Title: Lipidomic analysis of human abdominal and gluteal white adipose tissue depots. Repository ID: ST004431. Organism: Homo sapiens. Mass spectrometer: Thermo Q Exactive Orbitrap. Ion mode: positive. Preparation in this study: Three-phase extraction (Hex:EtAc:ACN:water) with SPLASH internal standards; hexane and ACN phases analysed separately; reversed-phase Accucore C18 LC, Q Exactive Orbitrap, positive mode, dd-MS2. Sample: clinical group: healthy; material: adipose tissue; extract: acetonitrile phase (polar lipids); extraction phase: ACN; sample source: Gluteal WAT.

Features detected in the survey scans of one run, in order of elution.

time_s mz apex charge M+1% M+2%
11 299.3512 1.9e4 - - -
14 396.8475 2.1e4 - - -
14 464.8357 1.9e4 - - -
14 318.1917 1.8e4 - - -
19 411.1731 1.7e4 - - -
22 492.8671 2.1e4 - - -
24 307.2477 1.8e4 - - -
30 424.2038 2.2e4 - - -
30 296.8646 2.0e4 - - -
30 583.8214 2.0e4 - - -
30 509.8156 2.0e4 - - -
30 294.8674 1.8e4 - - -
32 290.2849 2.1e4 - - -
35 592.3741 2.0e4 - - -
35 646.4557 1.8e4 - - -
38 602.9326 2.1e4 - - -
40 251.1648 2.0e4 - - -
46 374.2538 4.9e5 - - -
46 564.3609 4.6e5 - - -
46 267.1712 2.7e5 - - -
46 342.2279 2.1e5 - - -
48 483.3439 5.4e5 - - -
48 298.2017 4.6e5 - - -
48 286.2018 4.5e5 - - -
48 352.8977 3.8e5 - - -
48 284.1863 3.6e5 - - -
48 488.8734 3.5e5 - - -
48 327.2014 3.0e5 - - -
48 270.2068 2.9e5 - - -
48 294.9395 2.5e5 - - -
48 453.3446 2.2e5 - - -
48 514.8766 2.0e5 - - -
48 326.2331 1.9e5 - - -
48 344.2073 1.9e5 - - -
48 360.2747 1.8e5 - - -
51 314.2329 5.4e5 - - -
51 429.2363 4.1e5 - - -
51 474.3450 2.6e5 - - -
51 857.4648 2.6e5 - - -
51 260.1497 1.8e5 - - -
